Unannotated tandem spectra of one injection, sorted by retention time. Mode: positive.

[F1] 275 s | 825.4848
peakList = {195.0994: 1, 197.0804: 1, 209.0778: 1, 311.1459: 1, 421.2222: 1, 421.2450: 1, 504.2824: 1, 618.3555: 1, 631.3812: 1, 797.4845: 1, 825.4840: 100}

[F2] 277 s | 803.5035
peakList = {100.1120: 57, 109.0630: 8, 123.0381: 10, 123.0795: 7, 137.0569: 13, 139.0734: 10, 156.1006: 11, 157.1356: 7, 179.1043: 6, 185.1272: 15, 195.0988: 9, 209.0840: 6, 227.1760: 16, 237.1138: 6, 242.1506: 47, 253.1056: 7, 255.1201: 9, 256.1613: 11, 281.1324: 6, 308.1981: 13, 311.1420: 8, 336.1922: 15, 341.2502: 6, 369.2500: 100, 370.2535: 17, 407.2658: 32, 408.2703: 8, 435.2626: 84, 436.2629: 17, 463.2902: 11, 562.3578: 63, 563.3682: 26, 676.4023: 16, 689.4546: 7, 705.4448: 7, 803.5068: 63}

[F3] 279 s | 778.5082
peakList = {100.1117: 39, 101.1155: 5, 123.0418: 4, 128.1056: 6, 156.1001: 16, 185.1277: 2, 210.1475: 4, 227.1747: 24, 228.1753: 6, 256.1652: 100, 257.1683: 12, 269.1860: 6, 284.1622: 4, 297.1812: 7, 324.2277: 3, 355.2360: 2, 368.2545: 5, 383.2647: 45, 384.2696: 12, 394.2698: 6, 396.2491: 30, 397.2553: 7, 412.2784: 4, 424.2766: 6, 482.3327: 2, 523.3496: 48, 524.3505: 15, 525.3525: 3, 552.3365: 3, 580.3680: 4, 650.4532: 4, 651.4066: 23, 652.4096: 7, 679.4381: 7, 750.5203: 3, 778.5066: 60}

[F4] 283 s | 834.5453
peakList = {100.1116: 30, 128.1061: 3, 156.1010: 5, 208.1343: 5, 225.1226: 3, 227.1756: 13, 228.1764: 3, 256.1654: 85, 257.1690: 12, 308.1966: 3, 324.6749: 5, 383.2657: 26, 384.2679: 6, 407.2662: 6, 428.2380: 34, 428.7395: 15, 429.2417: 5, 433.2811: 3, 435.2606: 20, 436.2629: 7, 562.3607: 48, 563.3626: 18, 564.3636: 3, 591.3496: 3, 619.3813: 3, 662.4268: 4, 689.4608: 4, 690.4195: 34, 691.4233: 13, 692.4285: 3, 718.4530: 3, 789.5245: 4, 811.5042: 3, 817.5204: 100, 818.5233: 50, 819.5271: 13}

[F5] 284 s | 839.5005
peakList = {428.2398: 1, 811.5046: 1, 839.5015: 100}

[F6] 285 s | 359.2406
peakList = {95.0494: 3, 95.0853: 4, 97.0648: 12, 99.0412: 4, 107.0855: 6, 109.0630: 6, 109.1045: 5, 111.0450: 5, 111.0805: 4, 113.0547: 4, 119.0491: 5, 119.0850: 6, 121.0985: 5, 123.0789: 9, 123.1169: 3, 125.0578: 6, 127.0747: 4, 133.1028: 5, 135.1147: 3, 137.0953: 9, 139.0367: 4, 139.0758: 4, 141.0551: 4, 149.1313: 6, 159.0552: 4, 161.1320: 5, 163.1488: 4, 165.0919: 6, 178.0952: 3, 195.0966: 3, 202.1087: 4, 209.0761: 4, 217.0966: 6, 359.2411: 100}

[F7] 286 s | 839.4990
peakList = {97.0656: 1, 113.0576: 1, 115.0759: 1, 123.0416: 3, 123.0800: 2, 137.0530: 1, 139.0050: 1, 143.0729: 1, 153.0909: 1, 159.1181: 1, 161.0962: 1, 164.0789: 1, 179.0684: 2, 181.0841: 3, 193.0838: 2, 195.0982: 1, 237.1083: 2, 251.1240: 1, 255.2078: 1, 267.1203: 1, 269.0975: 1, 269.1377: 1, 311.1475: 2, 325.1288: 1, 351.1722: 1, 397.1913: 1, 417.2238: 1, 421.2270: 1, 443.2276: 1, 451.2893: 1, 457.2059: 1, 517.2587: 1, 526.2664: 1, 818.5350: 1, 837.4308: 1, 839.5009: 100}

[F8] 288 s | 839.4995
peakList = {100.1098: 1, 115.0743: 1, 123.0397: 1, 123.0789: 1, 137.0576: 1, 179.0642: 1, 181.0799: 1, 197.0781: 1, 209.0745: 1, 253.1087: 1, 253.1427: 1, 295.1555: 1, 349.1467: 1, 381.1851: 1, 396.1658: 1, 425.2088: 1, 428.2369: 1, 437.2112: 1, 451.2909: 1, 495.2155: 1, 524.2621: 1, 525.2717: 1, 691.4428: 1, 811.5117: 1, 837.4131: 1, 839.4998: 100}

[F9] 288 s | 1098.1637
peakList = {169.0972: 7, 254.1492: 28, 296.1599: 28, 297.1608: 5, 337.1973: 5, 381.2129: 100, 382.2187: 24, 454.3019: 6, 457.2785: 16, 458.2883: 6, 497.3088: 8, 528.3177: 6, 529.3239: 6, 613.3723: 7, 614.3723: 5, 638.4314: 8, 639.3427: 6, 681.4294: 5, 705.4396: 10, 738.4105: 15, 739.4167: 6, 751.5098: 8, 766.4786: 5, 837.4915: 30, 838.4950: 12, 839.4921: 9, 865.5472: 13, 908.5196: 15, 909.5189: 7, 974.6151: 9, 975.6257: 5, 978.6327: 11, 979.6469: 5, 993.5780: 41, 994.5858: 17, 995.5876: 10}

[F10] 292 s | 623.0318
peakList = {123.0404: 4, 137.0954: 5, 245.9368: 4, 289.9426: 4, 331.9557: 6, 351.9625: 5, 373.9672: 4, 393.9707: 11, 395.9658: 6, 411.9849: 4, 413.9762: 12, 415.9710: 11, 455.9839: 15, 457.9792: 4, 475.9943: 19, 477.9877: 37, 540.0055: 76, 541.0079: 10, 558.0187: 23, 623.0322: 100}

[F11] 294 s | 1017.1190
peakList = {97.0647: 12, 181.0799: 7, 249.1231: 7, 251.1272: 6, 254.1497: 25, 255.1166: 7, 296.1637: 28, 345.1949: 7, 374.2490: 6, 381.2114: 100, 382.2188: 28, 443.2675: 7, 454.3082: 7, 483.2903: 6, 484.2941: 5, 497.1938: 6, 514.3002: 6, 515.2878: 6, 545.2549: 5, 557.3669: 8, 599.3487: 11, 613.3619: 6, 624.4103: 8, 639.3502: 6, 737.5016: 8, 738.4116: 14, 823.4716: 17, 824.4793: 13, 851.5290: 8, 894.5192: 13, 895.5106: 8, 964.6202: 6, 979.5617: 24, 980.5645: 9, 993.5724: 10, 1015.4925: 6}

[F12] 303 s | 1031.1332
peakList = {99.0463: 8, 123.0804: 7, 139.0737: 9, 165.0882: 8, 195.0937: 8, 197.0725: 8, 254.1514: 32, 293.1363: 6, 296.1610: 44, 297.1656: 8, 369.2596: 7, 381.2146: 100, 382.2167: 24, 411.2014: 8, 455.2280: 6, 457.2817: 23, 492.2821: 9, 497.3093: 9, 528.3354: 6, 571.3763: 7, 613.3702: 18, 638.4264: 12, 681.4333: 6, 738.4111: 14, 739.4284: 7, 751.5112: 9, 837.4954: 23, 840.5536: 8, 841.5599: 7, 865.5518: 23, 866.5535: 10, 978.6436: 10, 993.5825: 32, 994.5807: 24, 995.5901: 9, 1028.4911: 6}

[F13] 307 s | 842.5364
peakList = {518.2946: 1, 645.3961: 1, 842.5368: 100}

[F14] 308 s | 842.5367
peakList = {123.0409: 1, 181.0843: 1, 195.0991: 1, 209.0752: 1, 267.1172: 1, 305.1294: 1, 518.3006: 1, 645.3984: 1, 731.4594: 1, 756.4588: 1, 814.5421: 1, 839.5005: 1, 840.5021: 1, 842.5366: 100}

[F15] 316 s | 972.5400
peakList = {120.0803: 4, 199.1070: 15, 231.1482: 10, 259.1419: 9, 261.1232: 10, 312.1908: 8, 313.1905: 5, 318.1823: 8, 334.1750: 100, 335.1793: 14, 346.1768: 48, 347.1777: 12, 360.1927: 51, 361.1943: 10, 397.2448: 17, 398.2455: 5, 445.2442: 90, 446.2474: 25, 457.2401: 12, 468.2792: 9, 516.2812: 21, 517.2888: 7, 539.3187: 14, 542.2969: 52, 543.2997: 14, 587.3199: 6, 624.3701: 34, 625.3719: 11, 672.3716: 5, 756.4314: 14, 757.4333: 4, 841.4804: 22, 842.4857: 13, 875.4626: 8, 912.5212: 9, 913.5193: 5}

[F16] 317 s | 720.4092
peakList = {121.0642: 9, 122.0665: 2, 123.0408: 4, 136.0611: 44, 137.0622: 4, 137.0952: 2, 150.0905: 100, 151.0946: 14, 179.0681: 2, 181.0806: 3, 195.1086: 2, 197.0785: 3, 202.0847: 3, 237.1100: 2, 281.0990: 19, 282.1052: 2, 305.1122: 2, 306.0960: 10, 323.1241: 36, 324.1262: 8, 412.3210: 8, 413.3244: 2, 458.1806: 3, 478.3292: 4, 539.3456: 4, 567.3425: 9, 568.3463: 3, 585.3544: 58, 586.3569: 19, 587.3558: 5, 720.4081: 10}

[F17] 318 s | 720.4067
peakList = {99.0451: 3, 121.0633: 9, 123.0398: 5, 123.0775: 4, 137.0565: 6, 150.0904: 100, 151.0943: 7, 152.1057: 3, 184.0734: 5, 193.0845: 6, 197.0780: 3, 209.0771: 6, 237.1076: 3, 239.1224: 3, 255.1194: 5, 267.1189: 5, 279.1205: 3, 283.1134: 3, 293.1360: 4, 295.1509: 3, 306.0983: 11, 307.1301: 4, 319.1465: 4, 323.1242: 41, 324.1277: 6, 329.1601: 3, 353.1582: 3, 389.2676: 2, 412.3225: 9, 495.3585: 3, 539.3513: 5, 567.3478: 12, 568.3495: 6, 585.3533: 73, 586.3571: 30, 587.3535: 8}

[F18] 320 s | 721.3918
peakList = {97.0656: 10, 109.0653: 6, 121.0644: 21, 123.0405: 10, 123.0793: 7, 125.0585: 6, 136.0620: 8, 137.0565: 8, 150.0907: 100, 151.0927: 16, 174.0408: 6, 181.0836: 6, 184.0725: 9, 195.1078: 10, 197.0753: 6, 209.0776: 9, 211.0935: 6, 223.0943: 10, 251.0953: 6, 255.1221: 8, 269.1359: 6, 295.1520: 7, 305.1144: 7, 306.0990: 11, 311.1478: 8, 319.1382: 6, 323.1263: 41, 324.1285: 9, 341.1593: 8, 387.1940: 6, 412.3285: 9, 567.3450: 17, 568.3468: 8, 585.3526: 69, 586.3533: 31, 588.3634: 6}

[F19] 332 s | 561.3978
peakList = {95.0852: 6, 97.0639: 5, 99.0438: 6, 109.0625: 10, 121.0594: 5, 121.0984: 5, 123.0403: 6, 123.0805: 10, 137.0583: 4, 139.0754: 6, 141.0892: 5, 155.1031: 4, 163.1105: 7, 165.0889: 7, 166.1222: 6, 169.0860: 11, 177.0912: 4, 177.1259: 5, 179.1046: 4, 181.0845: 8, 195.0999: 5, 197.0750: 4, 207.1004: 5, 209.0763: 10, 221.0806: 5, 223.0985: 5, 251.1245: 4, 255.1265: 5, 269.1338: 5, 279.1212: 4, 281.1387: 4, 283.1207: 5, 295.1465: 5, 559.3173: 9, 559.4240: 4, 561.3971: 100}

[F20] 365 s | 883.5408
peakList = {123.0418: 7, 123.0790: 6, 163.0715: 4, 181.0838: 3, 193.0864: 5, 209.0800: 5, 211.0958: 4, 221.1183: 3, 223.0935: 3, 235.1304: 5, 237.1114: 6, 267.1166: 5, 325.1613: 3, 387.1911: 3, 397.1837: 3, 459.2298: 3, 467.2307: 3, 472.2641: 22, 473.2657: 6, 526.3098: 7, 579.2960: 3, 581.2466: 6, 637.3067: 8, 638.3079: 6, 649.3367: 3, 651.3575: 4, 739.4266: 9, 740.4205: 3, 811.4846: 33, 812.4903: 21, 813.4985: 7, 829.4838: 7, 830.5018: 4, 865.5292: 6, 881.4666: 3, 883.5418: 100}

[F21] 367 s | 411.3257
peakList = {69.0706: 29, 81.0697: 30, 95.0838: 42, 107.0843: 62, 109.0604: 40, 109.1020: 55, 119.0841: 43, 121.0617: 58, 123.0389: 91, 123.0795: 60, 133.1011: 33, 137.0934: 44, 143.0817: 35, 147.1145: 62, 159.1171: 35, 173.0963: 40, 174.0989: 30, 179.0695: 52, 182.1214: 33, 193.0834: 46, 196.0956: 72, 197.1299: 35, 199.1511: 32, 207.1018: 45, 209.0781: 100, 209.1297: 30, 213.1642: 33, 214.1076: 97, 223.0927: 69, 237.1113: 29, 249.1627: 31, 365.3177: 32, 375.3107: 33, 393.3123: 39, 409.2675: 52, 411.3277: 60}

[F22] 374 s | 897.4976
peakList = {123.0403: 14, 137.0560: 8, 139.0744: 5, 181.0853: 12, 193.0848: 6, 195.0970: 10, 197.0778: 6, 209.0789: 11, 221.1161: 5, 237.1085: 6, 253.1068: 5, 255.1183: 10, 267.1206: 4, 277.1407: 4, 281.1354: 5, 295.1131: 5, 311.1508: 6, 339.1397: 4, 403.1928: 4, 461.2315: 4, 465.2433: 4, 473.2401: 5, 487.1998: 5, 499.2411: 5, 501.2222: 5, 502.2302: 7, 517.2662: 5, 595.2883: 6, 753.4078: 5, 827.4288: 11, 828.4260: 7, 855.4489: 6, 856.4603: 5, 883.5369: 16, 884.5486: 7, 897.4989: 100}

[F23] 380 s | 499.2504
peakList = {109.0989: 42, 121.0629: 45, 121.0994: 44, 122.0957: 39, 123.0414: 98, 123.0827: 58, 124.0458: 39, 137.0575: 92, 137.0969: 36, 139.0747: 35, 165.1241: 33, 177.0892: 43, 179.0677: 80, 179.1044: 46, 181.0826: 96, 181.1222: 38, 183.0621: 41, 193.0805: 39, 195.0998: 56, 197.0770: 58, 207.1008: 36, 209.0777: 59, 211.0913: 35, 221.1143: 48, 223.0924: 48, 227.1241: 32, 235.1326: 37, 237.1086: 66, 251.1255: 84, 253.1031: 43, 255.1212: 100, 267.1222: 60, 295.1537: 88, 309.1387: 44, 497.2789: 53, 499.2471: 34}

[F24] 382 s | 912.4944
peakList = {123.0414: 12, 181.0855: 6, 195.0958: 7, 197.0772: 6, 209.0778: 5, 255.1183: 5, 412.1564: 12, 430.1674: 14, 483.2091: 11, 484.2128: 23, 485.2203: 12, 499.2312: 5, 501.2184: 33, 502.2235: 44, 503.2272: 14, 596.2582: 12, 597.2622: 6, 607.2468: 10, 609.2971: 8, 679.3042: 20, 680.3104: 8, 697.3096: 11, 698.3150: 6, 769.3890: 14, 770.3904: 6, 797.4142: 7, 798.4182: 5, 823.4394: 8, 841.4472: 62, 842.4510: 37, 843.4525: 10, 869.4741: 28, 870.4814: 15, 894.4902: 5, 910.4921: 8, 912.4977: 100}

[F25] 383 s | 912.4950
peakList = {123.0416: 7, 123.0809: 6, 137.0555: 6, 181.0833: 8, 209.0798: 8, 251.1283: 7, 255.1193: 8, 412.1558: 12, 412.2839: 7, 430.1678: 17, 483.2083: 11, 484.2138: 32, 485.2225: 15, 501.2188: 45, 502.2262: 58, 503.2278: 19, 535.3256: 10, 596.2573: 9, 607.2516: 6, 609.2983: 10, 679.3050: 29, 680.3060: 9, 697.3174: 21, 698.3172: 6, 769.3876: 21, 770.3922: 9, 797.4229: 8, 823.4403: 7, 841.4451: 75, 842.4509: 44, 843.4474: 12, 869.4781: 36, 870.4800: 18, 894.4885: 9, 910.4982: 6, 912.4954: 100}

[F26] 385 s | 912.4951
peakList = {123.0407: 7, 137.0578: 7, 181.0835: 5, 193.0818: 6, 237.1096: 5, 412.1583: 15, 413.1617: 5, 430.1659: 15, 455.2193: 5, 483.2057: 14, 484.2112: 30, 485.2189: 9, 501.2160: 36, 502.2223: 46, 503.2254: 14, 596.2526: 9, 607.2423: 5, 609.3013: 7, 652.3180: 4, 679.3050: 19, 680.3094: 13, 697.3159: 11, 698.3209: 7, 769.3850: 11, 770.3919: 10, 797.4210: 5, 823.4294: 8, 841.4438: 71, 842.4505: 35, 843.4516: 9, 869.4771: 32, 870.4824: 15, 871.4871: 5, 894.4814: 8, 910.4924: 7, 912.4958: 100}

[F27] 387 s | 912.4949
peakList = {123.0415: 6, 181.0848: 5, 197.0789: 7, 403.1942: 6, 412.1559: 16, 412.2882: 5, 413.1647: 7, 430.1677: 18, 483.2079: 13, 484.2163: 31, 485.2196: 11, 501.2188: 47, 502.2238: 61, 503.2292: 14, 504.2305: 6, 596.2471: 6, 607.2485: 7, 609.2971: 10, 679.3030: 23, 680.3076: 11, 681.3073: 6, 697.3172: 15, 698.3161: 5, 769.3885: 18, 770.3890: 9, 797.4211: 8, 823.4335: 8, 839.4413: 6, 841.4474: 68, 842.4507: 36, 843.4488: 11, 869.4780: 35, 870.4805: 15, 871.4879: 5, 894.4906: 7, 912.4975: 100}

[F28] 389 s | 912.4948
peakList = {209.0786: 5, 237.1109: 6, 253.1048: 5, 323.1442: 7, 412.1604: 24, 413.1534: 5, 430.1667: 17, 431.1793: 7, 471.2167: 7, 483.2078: 17, 484.2155: 23, 485.2214: 17, 499.2142: 6, 501.2147: 41, 502.2245: 65, 503.2245: 16, 596.2577: 13, 597.2563: 7, 609.2983: 7, 679.3061: 24, 680.3094: 9, 681.3065: 6, 697.3201: 14, 769.3875: 21, 770.3948: 11, 823.4366: 7, 841.4445: 78, 842.4473: 55, 843.4492: 20, 869.4800: 33, 870.4776: 16, 871.4840: 10, 894.4918: 10, 895.4941: 7, 910.5023: 7, 912.4971: 100}

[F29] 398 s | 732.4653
peakList = {122.0952: 1, 123.0415: 2, 123.0784: 1, 137.0568: 2, 164.0807: 1, 179.0681: 1, 181.0826: 2, 183.0614: 1, 193.0809: 1, 195.0979: 1, 197.0789: 2, 209.0776: 2, 221.1142: 1, 223.0924: 1, 237.1069: 3, 253.1371: 1, 255.1205: 3, 267.1189: 2, 279.1542: 1, 295.1490: 1, 311.1435: 1, 329.1523: 2, 369.1867: 2, 385.1822: 1, 387.2022: 2, 397.1844: 1, 403.1966: 2, 410.3407: 3, 411.3435: 2, 415.1967: 2, 425.2170: 1, 674.3856: 2, 676.4039: 6, 677.4082: 3, 730.4548: 28, 732.4665: 100}

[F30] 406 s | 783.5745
peakList = {301.1411: 6, 393.2976: 100, 394.3013: 23, 395.3025: 4, 413.2664: 58, 414.2698: 15, 415.2741: 2}

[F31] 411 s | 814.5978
peakList = {121.1013: 2, 123.0403: 6, 124.0383: 13, 125.1325: 3, 131.0851: 3, 133.1015: 2, 137.0562: 4, 145.0998: 5, 147.1175: 3, 155.0820: 2, 157.0988: 4, 159.1176: 2, 161.1304: 3, 181.0837: 5, 195.0990: 4, 209.0780: 4, 217.1952: 3, 223.0912: 3, 237.1111: 3, 249.1638: 12, 250.1722: 4, 251.1280: 3, 251.1798: 8, 253.1078: 3, 255.1217: 3, 269.1895: 6, 305.2266: 4, 323.1440: 3, 365.3198: 3, 375.3057: 23, 376.3055: 6, 393.3156: 100, 394.3194: 30, 395.3225: 6, 441.2145: 3, 443.2236: 2}

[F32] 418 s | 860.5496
peakList = {123.0415: 16, 137.0569: 9, 139.0752: 5, 177.0882: 6, 179.0688: 5, 181.0835: 7, 183.0618: 5, 193.0812: 5, 195.0962: 6, 197.0791: 9, 209.0768: 8, 221.1140: 4, 237.1093: 6, 253.1054: 5, 253.1423: 4, 281.1375: 5, 295.1472: 6, 309.1605: 4, 329.1581: 5, 341.1622: 5, 367.1694: 5, 385.1848: 6, 387.1966: 4, 399.2024: 6, 425.2103: 5, 427.2253: 4, 441.2055: 5, 441.2488: 4, 443.1904: 4, 443.2266: 9, 459.2212: 7, 471.2158: 4, 499.2478: 4, 804.4900: 5, 858.5343: 59, 860.5508: 100}

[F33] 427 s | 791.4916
peakList = {121.0590: 2, 123.0425: 7, 137.0578: 4, 179.0687: 2, 179.1036: 3, 181.0828: 7, 195.1001: 5, 197.0772: 7, 209.0771: 5, 211.0952: 2, 223.0959: 3, 237.1067: 4, 253.1082: 3, 253.1419: 3, 255.1175: 5, 279.1205: 3, 283.1177: 3, 295.1492: 3, 323.1463: 4, 329.1533: 3, 369.1915: 3, 387.1989: 2, 397.1894: 3, 399.1951: 2, 403.1945: 5, 413.1840: 3, 415.1924: 3, 427.2298: 3, 443.2292: 3, 447.3190: 2, 460.2262: 2, 735.4255: 5, 788.6040: 2, 789.4314: 3, 789.5894: 2, 791.4905: 100}

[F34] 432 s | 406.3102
peakList = {97.0632: 12, 99.0453: 9, 109.1003: 16, 113.0592: 7, 122.0969: 19, 123.0409: 10, 123.0785: 19, 177.0849: 7, 179.0691: 9, 191.0651: 7, 193.0858: 7, 194.0959: 7, 195.0971: 7, 207.0990: 8, 211.1356: 10, 221.1147: 16, 223.0960: 7, 235.0920: 7, 235.1331: 12, 236.1385: 10, 237.1084: 22, 251.1243: 7, 262.1596: 9, 277.1404: 19, 293.1313: 8, 295.1510: 10, 333.2055: 7, 347.2591: 9, 348.2614: 7, 349.1640: 7, 349.1973: 9, 362.2827: 22, 377.2861: 8, 404.2857: 8, 404.3299: 16, 406.3099: 100}

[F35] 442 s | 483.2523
peakList = {121.0621: 38, 122.0956: 100, 123.0407: 71, 123.0783: 22, 123.0997: 17, 137.0553: 35, 138.0639: 15, 165.0499: 19, 177.0893: 15, 179.0684: 27, 181.0829: 46, 193.0833: 35, 195.0995: 16, 197.0786: 14, 209.0792: 34, 211.0943: 14, 221.1119: 19, 223.0957: 47, 235.1300: 22, 237.1111: 58, 238.1110: 19, 251.1252: 21, 253.1413: 17, 255.1161: 25, 267.1196: 16, 277.1414: 31, 281.1349: 16, 293.1364: 24, 293.1770: 14, 295.1527: 31, 351.1786: 29, 353.1904: 23, 480.2597: 14, 481.2391: 32, 481.2880: 16, 483.2553: 27}

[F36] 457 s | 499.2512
peakList = {121.0611: 18, 122.0946: 38, 123.0402: 100, 124.0460: 24, 137.0569: 55, 138.0890: 14, 165.0498: 16, 177.0884: 26, 179.0661: 19, 179.1035: 28, 181.0826: 60, 183.0605: 20, 193.0831: 43, 195.0992: 44, 197.0779: 33, 209.0788: 45, 211.0940: 15, 221.1125: 20, 223.0934: 26, 235.1303: 23, 237.1089: 72, 239.0896: 19, 251.0862: 29, 253.1047: 28, 253.1421: 27, 255.1224: 39, 267.1214: 21, 295.1503: 23, 311.1433: 19, 313.1591: 18, 325.1673: 18, 367.1752: 16, 369.1870: 15, 497.2371: 26, 497.2659: 24, 499.2475: 36}

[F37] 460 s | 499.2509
peakList = {121.0621: 33, 122.0962: 58, 123.0401: 100, 137.0566: 66, 164.0809: 21, 165.0519: 22, 177.0864: 23, 179.0656: 25, 179.1044: 38, 181.0826: 75, 183.0618: 22, 193.0808: 30, 195.0980: 53, 197.0785: 35, 209.0764: 39, 221.1125: 25, 223.0954: 32, 235.1286: 33, 237.1093: 56, 238.1152: 26, 239.0889: 24, 239.1277: 21, 251.0864: 20, 251.1207: 24, 253.1034: 30, 253.1400: 47, 255.1206: 49, 265.1031: 20, 293.1333: 31, 293.1718: 24, 295.1532: 42, 311.1448: 23, 367.1678: 37, 369.1874: 35, 497.2639: 21, 499.2497: 35}

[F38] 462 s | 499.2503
peakList = {121.0631: 24, 122.0972: 41, 123.0395: 100, 137.0571: 70, 163.0719: 28, 165.0500: 21, 177.0878: 33, 179.0669: 25, 179.1033: 37, 181.0829: 96, 182.0862: 23, 183.0640: 21, 191.0653: 23, 193.0837: 29, 195.1000: 45, 197.0774: 60, 209.0776: 46, 221.1147: 33, 223.0935: 45, 235.1305: 27, 237.1067: 67, 239.0908: 20, 239.1222: 26, 251.1263: 44, 253.1029: 25, 253.1414: 24, 255.1195: 59, 265.1410: 21, 267.1184: 24, 295.1521: 36, 309.1648: 25, 311.1459: 25, 313.1619: 23, 367.1725: 23, 497.2693: 28, 499.2546: 36}

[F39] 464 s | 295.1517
peakList = {97.0644: 5, 107.0686: 10, 107.0857: 13, 109.0657: 5, 121.0599: 8, 121.0918: 5, 123.0410: 19, 123.0810: 8, 136.0728: 5, 137.0549: 5, 137.0939: 5, 141.0960: 5, 148.0759: 5, 161.0945: 5, 163.0733: 7, 164.1077: 7, 165.0524: 7, 165.0861: 6, 179.0687: 100, 179.1049: 9, 180.0697: 12, 181.0820: 11, 191.1071: 6, 195.0983: 20, 201.1307: 5, 207.0987: 7, 219.1392: 6, 221.1134: 7, 223.0856: 8, 235.0951: 10, 235.1271: 19, 237.1108: 54, 238.1140: 12, 293.1386: 29, 293.1669: 13, 295.1536: 31}

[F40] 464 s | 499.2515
peakList = {121.0630: 22, 122.0958: 39, 123.0412: 100, 137.0569: 31, 139.0703: 19, 165.0524: 23, 177.0862: 21, 179.0685: 40, 179.1030: 28, 181.0824: 81, 183.0635: 15, 193.0844: 23, 195.1003: 38, 197.0789: 45, 207.0996: 21, 209.0776: 40, 235.1293: 31, 237.1106: 63, 239.0892: 20, 239.1270: 15, 251.0915: 17, 251.1229: 22, 251.1625: 18, 253.1068: 51, 253.1423: 28, 255.1199: 62, 267.1212: 17, 279.1185: 16, 283.1160: 21, 293.1393: 25, 295.1541: 34, 307.1520: 16, 351.1767: 20, 369.1866: 40, 497.2327: 26, 497.2737: 36}

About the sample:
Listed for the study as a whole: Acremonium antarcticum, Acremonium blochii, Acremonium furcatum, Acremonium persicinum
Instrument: impact HD
Preparation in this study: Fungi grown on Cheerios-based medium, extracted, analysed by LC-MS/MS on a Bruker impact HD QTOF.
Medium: Cheerios-based medium
Method: LC-MS/MS, Bruker impact HD
Project: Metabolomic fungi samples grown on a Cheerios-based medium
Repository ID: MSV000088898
